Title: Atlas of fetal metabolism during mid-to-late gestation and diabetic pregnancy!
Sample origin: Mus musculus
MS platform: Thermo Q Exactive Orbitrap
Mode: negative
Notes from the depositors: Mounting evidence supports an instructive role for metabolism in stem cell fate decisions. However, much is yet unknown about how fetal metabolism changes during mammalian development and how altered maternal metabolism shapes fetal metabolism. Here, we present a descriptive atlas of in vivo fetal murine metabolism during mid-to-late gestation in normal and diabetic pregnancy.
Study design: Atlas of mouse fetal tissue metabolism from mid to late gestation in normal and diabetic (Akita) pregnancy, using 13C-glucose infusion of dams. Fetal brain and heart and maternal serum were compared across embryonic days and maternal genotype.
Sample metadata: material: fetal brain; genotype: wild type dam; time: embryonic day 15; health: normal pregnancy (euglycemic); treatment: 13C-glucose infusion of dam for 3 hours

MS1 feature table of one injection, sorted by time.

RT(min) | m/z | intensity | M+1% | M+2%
0.27 | 182.898 | 2.3e4 | - | -
0.43 | 167.052 | 2.4e4 | - | -
0.55 | 166.067 | 8.6e3 | - | -
0.60 | 231.019 | 8.4e3 | - | -
0.83 | 492.867 | 8.5e3 | - | -
0.89 | 94.991 | 1.2e4 | - | -
0.94 | 99.007 | 8.7e3 | - | -
1.00 | 162.959 | 1.1e4 | - | -
1.05 | 232.923 | 9.5e3 | - | -
1.17 | 182.980 | 2.4e4 | - | -
1.17 | 166.039 | 1.5e4 | - | -
1.22 | 182.956 | 8.1e4 | - | -
1.34 | 182.930 | 3.1e4 | - | -
1.39 | 92.727 | 1.7e5 | - | -
1.39 | 908.538 | 1.6e5 | 82 | -
1.39 | 881.513 | 1.4e5 | - | -
1.39 | 745.499 | 1.3e5 | - | -
1.39 | 98.396 | 1.3e5 | - | -
1.39 | 782.494 | 1.2e5 | - | -
1.39 | 758.494 | 1.2e5 | - | -
1.39 | 819.513 | 9.9e4 | - | -
1.39 | 855.497 | 9.1e4 | - | -
1.39 | 856.505 | 8.1e4 | - | -
1.39 | 841.498 | 7.5e4 | - | -
1.39 | 98.172 | 7.4e4 | - | -
1.39 | 404.759 | 7.2e4 | - | -
1.39 | 911.558 | 6.8e4 | - | -
1.39 | 907.529 | 6.7e4 | - | -
1.39 | 83.058 | 5.9e4 | - | -
1.39 | 719.484 | 5.8e4 | - | -
1.39 | 440.759 | 5.3e4 | - | -
1.43 | 732.478 | 1.2e5 | 45 | -
1.43 | 470.254 | 1.0e5 | - | -
1.43 | 714.504 | 9.9e4 | 48 | -
1.43 | 367.356 | 8.1e4 | - | -
1.43 | 121.321 | 8.1e4 | - | -
1.43 | 716.519 | 8.0e4 | - | -
1.43 | 736.488 | 7.7e4 | - | -
1.43 | 637.303 | 7.1e4 | - | -
1.43 | 776.543 | 6.9e4 | - | -
1.43 | 742.535 | 6.1e4 | - | -
1.43 | 326.145 | 5.1e4 | - | -
1.48 | 864.534 | 2.1e5 | 53 | -
1.48 | 368.261 | 2.0e5 | 27 | -
1.48 | 283.276 | 1.7e5 | - | -
1.48 | 896.595 | 1.4e5 | 54 | -
1.48 | 313.077 | 1.2e5 | - | -
1.48 | 485.399 | 1.1e5 | - | -
1.48 | 838.519 | 9.3e4 | - | -
1.48 | 335.151 | 8.2e4 | - | -
1.48 | 469.246 | 7.3e4 | - | -
1.48 | 681.292 | 7.0e4 | - | -
1.48 | 671.456 | 6.8e4 | - | -
1.48 | 890.551 | 5.8e4 | - | -
1.48 | 341.268 | 5.7e4 | - | -
1.48 | 688.488 | 5.5e4 | - | -
1.48 | 421.224 | 4.7e4 | - | -
1.48 | 77.478 | 4.6e4 | - | -
1.48 | 267.231 | 4.2e4 | - | -
1.53 | 265.147 | 2.1e5 | - | -
1.53 | 227.109 | 1.9e5 | - | -
1.53 | 255.124 | 1.9e5 | - | -
1.53 | 91.176 | 1.8e5 | - | -
1.53 | 298.237 | 1.6e5 | - | -
1.53 | 331.263 | 1.5e5 | - | -
1.53 | 255.177 | 1.3e5 | - | -
1.53 | 293.177 | 1.2e5 | - | -
1.53 | 267.091 | 1.2e5 | - | -
1.53 | 358.240 | 1.1e5 | - | -
1.53 | 305.247 | 1.1e5 | - | -
1.53 | 90.952 | 1.0e5 | - | -
1.53 | 555.270 | 9.2e4 | - | -
1.53 | 828.571 | 8.9e4 | - | -
1.53 | 70.816 | 8.8e4 | - | -
1.53 | 93.618 | 8.6e4 | - | -
1.53 | 359.143 | 8.3e4 | - | -
1.53 | 91.287 | 8.1e4 | - | -
1.53 | 329.248 | 8.0e4 | - | -
1.53 | 85.170 | 7.7e4 | - | -
1.53 | 88.059 | 7.1e4 | - | -
1.53 | 84.946 | 6.8e4 | - | -
1.53 | 341.177 | 6.5e4 | - | -
1.53 | 345.128 | 6.3e4 | - | -
1.53 | 483.272 | 6.1e4 | - | -
1.53 | 239.200 | 5.8e4 | - | -
1.53 | 484.996 | 5.5e4 | - | -
1.53 | 182.897 | 5.4e4 | - | -
1.53 | 91.063 | 5.0e4 | - | -
1.57 | 248.079 | 2.1e5 | - | -
1.57 | 342.246 | 1.8e5 | 33 | -
1.57 | 326.268 | 1.7e5 | - | -
1.57 | 271.226 | 1.7e5 | - | -
1.57 | 283.213 | 1.4e5 | - | -
1.57 | 299.257 | 1.4e5 | - | -
1.57 | 280.206 | 1.3e5 | - | -
1.57 | 88.172 | 1.2e5 | - | -
1.57 | 310.310 | 1.2e5 | - | -
1.57 | 280.238 | 1.1e5 | - | -
1.57 | 280.220 | 9.5e4 | - | -
1.57 | 270.206 | 9.0e4 | - | -
